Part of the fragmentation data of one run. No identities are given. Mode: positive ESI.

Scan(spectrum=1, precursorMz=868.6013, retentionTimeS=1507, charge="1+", MZ=[227.2773,227.9323,431.4059,487.5173,755.7792,756.8564,851.0256,851.8490], ab=[100.0,13.9,4.7,6.2,6.8,15.4,9.3,62.6])

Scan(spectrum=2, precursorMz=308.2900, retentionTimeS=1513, MZ=[96.1305,148.0255,152.1761,154.1346,176.0580,223.2799,224.2285,244.0352,276.3378,277.0309,291.1366], ab=[25.9,16.6,35.1,16.4,18.0,25.9,18.2,37.6,27.7,15.5,100.0])

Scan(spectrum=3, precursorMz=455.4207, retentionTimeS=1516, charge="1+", MZ=[138.1430,213.2233,214.1204,362.3534,392.3991,395.4486,397.4476,399.3925,410.4912,419.3387,420.4179,423.5107,436.7154,437.5275,439.5091], ab=[6.5,100.0,6.9,5.2,9.4,13.5,7.1,21.8,13.3,5.6,4.3,4.8,8.1,64.1,10.9])

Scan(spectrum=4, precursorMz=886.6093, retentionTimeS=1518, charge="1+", MZ=[235.2436,279.1856,310.0628,323.3211,367.2983,441.4718,485.4916,529.6138,561.5467,701.9620,773.9420,774.8827,799.7980,825.5408,826.6234,867.7341,868.9009,869.8425], ab=[27.9,7.9,88.7,5.9,6.4,32.9,11.0,5.8,7.0,6.1,16.4,18.4,11.1,5.2,7.6,5.4,22.4,100.0])

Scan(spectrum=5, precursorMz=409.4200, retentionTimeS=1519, MZ=[140.1391,149.1862,231.2470,279.2442,287.3527,367.6727], ab=[100.0,9.3,4.5,5.3,22.6,4.3])

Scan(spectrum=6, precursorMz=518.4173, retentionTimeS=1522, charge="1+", MZ=[138.1526,149.1480,321.3527,347.4084,406.4016,444.5075,458.5160,462.1933,473.4308,500.5328,501.4855], ab=[6.0,7.2,30.5,5.9,100.0,27.0,13.6,4.8,6.1,14.7,13.3])

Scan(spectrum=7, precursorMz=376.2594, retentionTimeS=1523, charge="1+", MZ=[113.1011,131.0777,207.1177,209.2213,253.2974,259.3118,262.2672,275.3012,292.3040,293.2698,340.2814,348.1162,373.4201], ab=[32.7,100.0,8.9,10.8,9.0,12.4,9.2,7.8,11.2,52.2,15.5,12.4,8.0])

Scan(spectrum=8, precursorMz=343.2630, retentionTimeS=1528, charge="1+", MZ=[189.1035,217.2296,217.8965,287.2930,288.0988], ab=[14.0,100.0,11.2,77.1,6.1])

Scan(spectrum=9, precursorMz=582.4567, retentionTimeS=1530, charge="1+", MZ=[283.3535,564.8273,565.6022], ab=[21.6,11.6,100.0])

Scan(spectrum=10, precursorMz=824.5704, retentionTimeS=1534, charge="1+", MZ=[171.1756,199.1419,227.2330,227.9995,487.5094,806.9174,807.7570], ab=[21.6,4.3,100.0,4.2,4.4,7.5,55.1])

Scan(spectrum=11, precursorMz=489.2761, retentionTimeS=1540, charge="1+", MZ=[359.2770,415.3386,433.2980,433.9883,471.4430], ab=[5.7,13.0,100.0,5.2,26.8])

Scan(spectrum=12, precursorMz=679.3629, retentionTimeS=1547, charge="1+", MZ=[184.1046,185.2249,423.3550,491.5847,505.6092,558.6447,566.5807,567.5702,574.7389,604.6611,619.6074,621.6110,623.6043,632.7803,647.7098,660.6844,661.6500,662.7033], ab=[100.0,7.9,6.0,7.9,7.0,5.6,10.2,39.5,6.1,6.3,7.7,13.7,20.6,5.6,19.8,11.2,43.0,21.4])

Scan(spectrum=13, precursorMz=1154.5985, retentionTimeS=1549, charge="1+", MZ=[372.4581,737.7617,792.8923,844.8059,854.7133,898.9175,999.0905,1006.3972,1022.9089,1042.1160,1043.0573,1067.9165,1096.7039,1111.1088,1137.4315,1138.2777,1140.4484,1147.6621], ab=[37.4,31.5,65.7,40.8,69.9,46.5,38.1,53.0,37.3,100.0,73.0,86.6,60.8,48.7,97.4,95.5,34.1,42.6])

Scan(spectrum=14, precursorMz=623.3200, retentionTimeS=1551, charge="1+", MZ=[565.5334,566.5192,567.4768], ab=[13.0,100.0,41.5])

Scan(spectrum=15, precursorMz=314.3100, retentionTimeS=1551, MZ=[109.1153,137.1795,297.0986], ab=[12.2,7.4,100.0])

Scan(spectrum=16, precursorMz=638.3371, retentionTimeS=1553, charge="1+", MZ=[100.1121,184.0730,295.1938,313.2047,337.0236,393.0853,394.0897,525.1804,526.1830,581.2410,582.2455], ab=[12.6,6.9,4.8,5.8,4.8,8.6,6.8,9.6,28.3,12.9,100.0])

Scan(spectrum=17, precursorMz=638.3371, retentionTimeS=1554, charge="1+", MZ=[539.5319,581.5282,582.4879,620.6614,621.5843], ab=[4.7,14.5,100.0,11.2,4.0])

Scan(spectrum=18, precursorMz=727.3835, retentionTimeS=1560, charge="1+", MZ=[140.1437,146.9815,181.0816,184.0733,369.1832,543.4006,543.4891,544.4040,557.2032,613.2685,667.3903,668.4865,669.3304], ab=[4.3,21.2,5.0,19.1,25.6,79.3,4.4,36.1,8.9,83.6,13.5,4.5,100.0])

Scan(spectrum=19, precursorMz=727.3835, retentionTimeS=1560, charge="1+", MZ=[628.7322,667.6487,668.6666,669.5829,709.7310], ab=[5.0,30.2,16.5,100.0,11.0])

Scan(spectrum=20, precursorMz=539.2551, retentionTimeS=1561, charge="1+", MZ=[107.0491,131.0854,159.0802,175.0151,231.0776,283.2630,284.2661], ab=[41.4,11.0,100.0,22.7,11.4,9.6,5.3])

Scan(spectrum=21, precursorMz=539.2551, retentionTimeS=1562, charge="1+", MZ=[159.1650,175.0536,231.1414,253.2194,283.3199,379.4659,426.4783,483.3757,520.6313,521.5925,522.4655], ab=[36.8,12.2,23.3,14.0,4.8,4.4,5.6,100.0,9.9,40.3,23.2])

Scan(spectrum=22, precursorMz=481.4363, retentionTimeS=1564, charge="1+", MZ=[337.3501,397.3501,407.4640,423.5217,425.4226,435.5046,436.6719,437.4858,445.4778,449.4609,462.5626,463.5482,464.5503], ab=[4.3,4.2,4.6,11.9,31.5,8.1,4.3,4.1,16.1,5.3,27.1,100.0,15.6])

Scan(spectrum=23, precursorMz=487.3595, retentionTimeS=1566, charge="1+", MZ=[251.2763,316.3683,360.4027,361.3961,362.4110,365.4331,428.6624,431.4315,440.8115,454.5051,459.5023,468.6748,470.4688], ab=[17.5,22.1,100.0,57.9,8.6,12.4,9.3,54.3,10.6,9.8,10.8,96.2,33.4])

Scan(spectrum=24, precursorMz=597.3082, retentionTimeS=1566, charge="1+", MZ=[340.3860,341.3723,507.7494,521.6880,523.6080,533.6730,534.6891,536.6098,537.6108,539.6085,540.5094,541.5179,551.6865,552.6700,561.6539,578.6857,579.6485,580.6037], ab=[9.8,8.9,8.2,7.7,11.5,8.8,8.3,14.3,36.8,24.7,11.3,32.5,9.8,8.1,8.4,64.5,100.0,38.3])

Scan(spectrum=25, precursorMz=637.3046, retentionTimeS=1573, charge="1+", MZ=[184.0730,295.1938,301.2109,313.2046,337.0235,393.0857,469.1165,525.1794,581.2413,637.3044], ab=[15.5,5.6,4.6,8.7,6.3,15.6,4.4,37.8,100.0,15.8])

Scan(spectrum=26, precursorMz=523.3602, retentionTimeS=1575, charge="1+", MZ=[195.1444,410.4601,411.4468,421.4785,464.7353,465.5682,477.5628,478.5546,479.5631,487.7137,491.5301,504.7746,505.5569,506.5494], ab=[21.7,14.7,6.4,6.2,4.1,9.7,20.6,9.6,5.0,5.8,4.3,24.5,100.0,10.8])

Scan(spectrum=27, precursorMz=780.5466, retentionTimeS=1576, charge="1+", MZ=[171.1706,431.4122,475.3141,487.4816,597.7239,720.7355,721.7251,722.8013,761.7758,762.9166,763.7556], ab=[56.0,8.4,4.1,8.3,8.7,4.5,51.5,5.9,5.7,34.2,100.0])

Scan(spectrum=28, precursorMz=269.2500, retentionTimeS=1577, MZ=[163.1971,171.1881,195.0690,204.0511,212.1160,234.1394,234.9964], ab=[49.0,100.0,39.5,33.4,26.8,35.3,33.5])

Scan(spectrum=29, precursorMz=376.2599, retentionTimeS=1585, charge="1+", MZ=[264.3300,302.3616,313.2015,318.3815,319.6750,331.4087,341.3901], ab=[44.0,100.0,84.0,34.7,73.2,77.6,40.6])

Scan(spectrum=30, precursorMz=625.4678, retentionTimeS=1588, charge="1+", MZ=[376.2589,440.2904,496.3520,524.3472,580.4097], ab=[10.5,9.7,82.2,22.1,100.0])

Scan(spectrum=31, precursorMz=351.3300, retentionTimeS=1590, MZ=[109.1229,123.1150,137.1559,151.1541,165.1749,231.2818,239.2975,277.3385,333.3952], ab=[9.8,6.5,4.2,10.1,5.4,5.2,4.1,4.6,100.0])

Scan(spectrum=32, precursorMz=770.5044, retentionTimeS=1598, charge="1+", MZ=[184.0733,275.1753,293.1859,365.1855,376.2596,382.2124,383.1962,465.2853,466.2698,483.2959,484.2800,549.3431,567.3534,668.4378,686.4484,770.5055], ab=[4.3,4.0,14.0,4.2,100.0,13.7,9.7,18.9,93.1,32.6,4.7,21.4,36.0,12.8,9.9,46.4])

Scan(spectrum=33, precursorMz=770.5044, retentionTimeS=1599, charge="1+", MZ=[293.3254,376.4248,465.4877,466.4249,467.0905,483.4707,549.5101,567.5299,668.6505,752.7175], ab=[4.2,73.2,14.2,100.0,7.8,4.4,19.8,95.9,94.6,7.0])

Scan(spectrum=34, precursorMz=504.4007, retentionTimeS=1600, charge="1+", MZ=[251.1865,361.3094,364.4399,377.3606,378.3895,392.4692,443.4823,444.5372,459.4832,461.5038,476.5836,477.2570,485.6534,487.5280], ab=[5.3,8.9,10.8,42.9,28.5,77.8,4.5,11.5,19.4,5.0,100.0,6.1,10.3,47.9])

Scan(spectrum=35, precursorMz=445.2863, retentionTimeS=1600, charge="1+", MZ=[333.1612,389.2242,445.2864], ab=[11.2,100.0,13.3])

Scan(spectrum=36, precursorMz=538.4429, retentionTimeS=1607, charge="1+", MZ=[281.1729,283.2084,379.4482,426.4110,427.3450,475.6516,478.7222,480.4429,493.5579,503.6699,505.2649,519.6572,520.6524,521.4342], ab=[7.4,7.8,4.9,54.6,4.1,8.2,9.5,5.6,26.4,5.3,26.8,5.2,46.4,100.0])

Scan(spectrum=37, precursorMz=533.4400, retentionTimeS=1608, MZ=[405.4208,406.0290,515.5687,524.6038], ab=[100.0,6.0,16.7,17.6])

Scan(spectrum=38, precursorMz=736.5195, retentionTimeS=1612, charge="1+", MZ=[171.1421,227.2365,227.9331,654.7161,718.9304,719.7043], ab=[46.3,100.0,9.5,7.3,10.8,97.1])

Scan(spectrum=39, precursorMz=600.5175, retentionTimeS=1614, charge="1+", MZ=[376.3823,446.5364,488.5483,582.7154], ab=[18.0,17.0,100.0,4.5])

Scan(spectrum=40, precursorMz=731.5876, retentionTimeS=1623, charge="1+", MZ=[184.0733,465.3419,533.4047,577.4669,619.4655,645.5286,731.5908], ab=[8.2,17.1,45.6,22.0,96.1,13.5,100.0])

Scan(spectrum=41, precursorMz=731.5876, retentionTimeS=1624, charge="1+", MZ=[466.4822,533.5796,577.6608,618.9520,619.6564,645.7370], ab=[4.1,12.7,4.1,11.3,100.0,12.8])

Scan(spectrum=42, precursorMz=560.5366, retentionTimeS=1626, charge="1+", MZ=[140.1441,336.4008,447.4792,448.5423,542.5761,543.5200], ab=[5.3,6.6,8.0,100.0,12.3,4.3])

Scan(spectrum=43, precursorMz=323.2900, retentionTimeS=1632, MZ=[109.1195,121.1496,123.1471,127.1562,139.1034,149.1957,193.1359,221.1934,237.2890,248.2342,295.3551,306.2377], ab=[100.0,34.8,89.8,23.7,20.6,18.8,50.0,67.0,22.7,19.8,55.1,55.6])

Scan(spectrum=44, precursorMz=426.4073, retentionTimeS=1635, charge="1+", MZ=[137.1300,272.2715,298.3302,310.3535,312.2719,313.3500,328.3462,336.3825,338.4190,363.4135,364.4455,366.3946,369.4215,370.3726,381.4494,390.4546,396.4573,409.4666], ab=[4.4,6.0,4.5,12.0,5.0,9.0,9.8,5.2,6.6,24.0,5.7,23.4,26.2,63.0,46.7,14.2,7.8,100.0])

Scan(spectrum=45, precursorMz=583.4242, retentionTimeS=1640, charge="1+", MZ=[465.3564,496.5334,497.5502,498.5327,501.6635,519.5529,520.6201,522.5641,523.6000,524.6453,525.5847,526.4561,527.4473,537.6167,538.5895,564.6050,565.6349,566.6758], ab=[5.6,6.4,34.8,100.0,5.3,19.8,10.4,6.7,17.9,6.5,14.4,17.1,18.8,12.9,12.4,35.4,63.3,24.1])

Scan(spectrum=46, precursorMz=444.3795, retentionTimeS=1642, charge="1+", MZ=[109.1011,123.1169,149.0600,159.8472,182.8404,189.2226,204.1137,206.2458,212.7945,241.2708,333.6969,349.3373,372.2985,384.3080,388.2095,426.3421,427.3382,430.9767], ab=[41.9,67.1,59.3,34.5,35.0,35.3,36.6,33.1,33.9,33.8,35.5,37.2,100.0,34.8,43.9,82.5,41.6,32.7])

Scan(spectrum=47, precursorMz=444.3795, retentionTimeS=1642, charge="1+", MZ=[223.2603,229.9366,240.2273,258.2758,296.1997,297.8804,299.7415,322.7156,326.7421,332.4102,360.4295,371.6967,398.7140,400.4591,427.5237], ab=[11.0,8.2,6.3,11.5,7.2,6.0,6.5,7.2,6.4,13.5,15.2,14.8,20.6,6.2,100.0])

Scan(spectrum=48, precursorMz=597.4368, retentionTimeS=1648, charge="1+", MZ=[363.4214,481.6656,509.5405,521.6301,523.6113,532.7617,534.7294,537.4645,539.6584,541.5646,551.6413,552.7167,565.6376,572.8644,578.6781,579.6371,580.6239,581.6562], ab=[4.3,4.6,4.8,6.1,5.4,4.5,7.7,7.3,13.1,19.0,4.3,8.6,5.1,9.1,10.7,67.1,100.0,5.8])

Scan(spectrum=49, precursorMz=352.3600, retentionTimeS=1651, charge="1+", MZ=[139.0219,156.1930,170.1599,198.2523,198.9290,226.9724,241.2654,255.0145,269.1960,295.7871,297.2948,333.6836], ab=[9.3,23.5,43.6,100.0,13.7,13.6,7.6,15.2,7.5,10.5,8.5,9.1])

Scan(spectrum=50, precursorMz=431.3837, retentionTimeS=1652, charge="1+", MZ=[164.1739,173.2143,209.2498,210.2618,227.2710,244.2610,245.2938,321.1199,369.2786,386.6799,414.5055,415.4278], ab=[8.2,20.8,12.7,8.3,8.2,90.7,100.0,5.6,5.4,6.3,35.9,27.0])

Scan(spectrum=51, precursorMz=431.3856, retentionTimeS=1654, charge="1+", MZ=[173.1994,191.2235,244.2144,245.2109,386.3896,413.4397], ab=[19.0,5.9,100.0,4.3,4.9,7.5])

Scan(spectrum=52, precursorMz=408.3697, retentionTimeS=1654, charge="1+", MZ=[220.2730,221.2546,222.2370,248.2329,249.2483,250.2393,266.2408,267.2241,294.3094,334.3493,351.4261,352.4375,362.4284,363.3391,389.4585,390.4811,391.4761,406.4463], ab=[17.0,95.3,20.0,7.4,37.4,100.0,72.4,7.6,10.7,10.4,9.9,7.0,72.2,74.7,18.7,59.0,88.2,36.8])

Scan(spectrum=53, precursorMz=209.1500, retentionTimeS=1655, MZ=[67.0802,109.1237,123.0928,124.0102,127.1407,131.1461,133.1434,147.1856,149.9018,153.1933,163.8994,167.1512,167.8366,192.2468,193.1494], ab=[8.2,31.9,16.9,4.8,24.3,24.2,37.8,68.4,19.6,55.4,11.9,40.9,5.2,100.0,7.5])

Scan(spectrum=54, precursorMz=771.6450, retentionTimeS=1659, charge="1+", MZ=[413.4821,487.5203,489.5448,505.3429,630.9052,639.8116,659.8328,693.7970,697.7788,711.7947,713.6907,715.1266,716.0011,728.8058,735.7450,736.8237,753.6921,754.6584], ab=[14.3,14.5,16.9,14.1,29.4,14.2,56.9,13.4,24.4,51.5,17.2,17.1,20.5,18.5,31.0,13.4,100.0,37.1])

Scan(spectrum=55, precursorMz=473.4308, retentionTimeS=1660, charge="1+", MZ=[123.1415,209.2439,347.4003,413.4417,415.4039,417.3780,418.3846,428.3972,437.4911,455.4850,456.4588], ab=[5.8,4.4,5.3,19.4,15.2,100.0,5.9,4.8,5.5,84.6,25.1])

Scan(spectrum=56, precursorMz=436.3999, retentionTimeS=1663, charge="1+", MZ=[152.1929,212.2426,307.1883,313.3691,314.3472,363.4067,380.4514,390.6642,392.1698,406.6602], ab=[4.0,4.6,9.1,39.3,100.0,5.3,26.5,43.5,52.0,4.7])

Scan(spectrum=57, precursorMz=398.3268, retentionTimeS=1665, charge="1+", MZ=[379.4666,381.4107,382.0754], ab=[14.4,100.0,6.3])

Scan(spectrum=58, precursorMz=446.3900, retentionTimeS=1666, MZ=[177.0975,291.3600,296.3308,303.2312,317.3073,345.3957,346.3844,355.3196,383.4380,388.4070,400.4756,401.4525,402.4323,415.5028,416.4510,428.5120,429.4987,430.3315], ab=[7.4,4.8,4.9,5.6,9.1,35.6,29.3,11.6,14.6,8.1,4.7,13.3,4.4,7.4,5.1,100.0,55.7,57.8])

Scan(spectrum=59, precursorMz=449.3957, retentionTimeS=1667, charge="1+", MZ=[225.1456,239.1978,294.3152,295.3187,337.2708,351.3229,391.3543,449.3965], ab=[5.5,4.6,86.8,80.0,24.7,13.3,4.7,100.0])

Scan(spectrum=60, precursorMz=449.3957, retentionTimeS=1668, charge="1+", MZ=[225.2642,239.2617,337.3891,351.4132,375.4121,393.3748,417.4514,431.5144,432.4673], ab=[12.6,5.9,100.0,27.8,4.1,17.6,11.4,80.7,7.2])

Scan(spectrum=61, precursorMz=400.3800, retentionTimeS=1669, MZ=[311.2942,400.3786], ab=[87.6,100.0])

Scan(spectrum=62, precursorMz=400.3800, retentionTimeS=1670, MZ=[299.3038,300.3262,337.4017,340.4138,343.6640,353.7657,368.4560,384.7323], ab=[73.8,100.0,57.1,20.1,13.7,24.3,18.6,12.6])

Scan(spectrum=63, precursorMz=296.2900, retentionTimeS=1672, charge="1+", MZ=[95.1209,98.0445,100.0561,111.1530,113.1447,142.1888,142.8195,213.1945,227.2199,237.2648,258.9753], ab=[23.2,7.6,11.7,100.0,16.6,46.6,14.6,49.9,19.8,7.3,9.5])

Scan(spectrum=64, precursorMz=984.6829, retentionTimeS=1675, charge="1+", MZ=[199.1957,227.2851,227.9957,331.4056,359.4302,459.4960,503.4775,872.0551,923.7048,967.1217,967.9379], ab=[20.8,100.0,4.3,4.7,6.5,4.9,5.3,4.5,4.2,6.1,47.2])

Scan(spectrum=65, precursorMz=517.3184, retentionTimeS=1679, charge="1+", MZ=[251.2145,375.4306,377.3792,391.3991,404.4209,405.4801,417.4215,429.6751,433.7163,438.8556,445.5472,458.8070,461.5359,471.7185,473.8006,475.7603,481.4977,498.6804], ab=[27.2,16.1,81.0,72.5,23.3,27.3,17.1,16.8,24.5,16.1,15.0,30.2,100.0,17.7,16.1,21.1,77.3,95.1])

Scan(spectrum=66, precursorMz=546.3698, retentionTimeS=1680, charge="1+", MZ=[262.0576,406.3927,433.6646,448.4957,459.5363,483.5641,486.6917,487.5938,489.4836,490.3860,501.6039,503.5615,511.6742,518.6884,527.7701,528.6542,529.5844,537.8412], ab=[7.7,7.0,8.0,6.4,76.7,13.4,10.9,15.8,40.2,28.1,34.0,8.1,9.0,6.4,62.5,100.0,93.6,6.0])

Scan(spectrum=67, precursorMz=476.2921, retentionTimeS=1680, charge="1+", MZ=[364.4191,419.4080,420.4156,441.4461,457.5461,459.5562], ab=[7.9,6.4,8.7,16.1,12.2,100.0])

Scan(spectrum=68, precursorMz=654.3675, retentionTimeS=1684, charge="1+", MZ=[195.0664,582.4203,583.2105,591.8586,593.6341,594.6155,595.6902,596.7946,609.7973,621.8285,635.7922,636.6952,637.5986,645.3157], ab=[9.5,14.3,6.6,6.3,5.0,6.3,8.6,8.6,5.1,4.3,5.0,27.9,100.0,9.1])

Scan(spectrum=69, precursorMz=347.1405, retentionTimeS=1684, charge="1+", MZ=[165.1857,207.2079,291.1683,329.3950], ab=[5.6,6.6,100.0,26.7])

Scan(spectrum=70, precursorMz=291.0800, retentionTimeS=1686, MZ=[109.1299,123.0965,135.1802,137.1417,149.1953,163.1981,165.1877,175.2000,179.1672,189.2276,205.2613,217.1863,221.2664,233.2448,234.2939,263.1808,273.2975,274.2038], ab=[13.7,13.0,4.7,16.7,6.9,8.5,12.7,8.9,12.6,8.3,7.3,6.1,10.2,7.8,5.5,12.9,100.0,14.8])

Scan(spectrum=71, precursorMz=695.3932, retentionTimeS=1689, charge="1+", MZ=[593.6545,594.6700,595.6522,635.6833,637.5657,639.5820,677.7117], ab=[4.6,10.5,9.2,6.4,100.0,6.1,11.4])

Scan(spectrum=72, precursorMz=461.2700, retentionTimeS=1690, MZ=[123.1165,140.1430,348.1418,349.1455,404.2068,405.2089,443.3932,461.2647], ab=[4.0,4.9,7.6,10.6,30.2,100.0,4.9,22.2])

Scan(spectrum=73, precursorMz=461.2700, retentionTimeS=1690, MZ=[403.3734,404.3740,405.3240,405.9760,443.5159], ab=[9.3,61.3,100.0,5.9,8.0])

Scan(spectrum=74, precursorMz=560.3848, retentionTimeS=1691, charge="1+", MZ=[459.4668,460.5424,475.5741,486.5332,497.5817,500.2531,501.5587,502.5407,503.5459,504.4526,514.6714,515.7385,516.5704,524.7365,525.5656,541.7405,542.6236,543.5800], ab=[13.6,12.8,9.0,7.4,16.9,14.3,13.8,14.0,20.7,28.5,9.8,15.3,8.3,8.8,7.2,48.0,100.0,34.6])

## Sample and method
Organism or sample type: Homo sapiens
Instrument: LTQ Orbitrap Velos
Preparation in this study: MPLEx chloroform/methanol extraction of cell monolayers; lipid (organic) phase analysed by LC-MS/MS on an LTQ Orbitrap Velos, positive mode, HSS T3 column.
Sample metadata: material: primary human airway epithelial cells; time: 36 h; treatment: icMERS-CoV infection; method: lipidomics LC-MS/MS positive mode, HSS T3 column, LTQ Orbitrap Velos
Dataset: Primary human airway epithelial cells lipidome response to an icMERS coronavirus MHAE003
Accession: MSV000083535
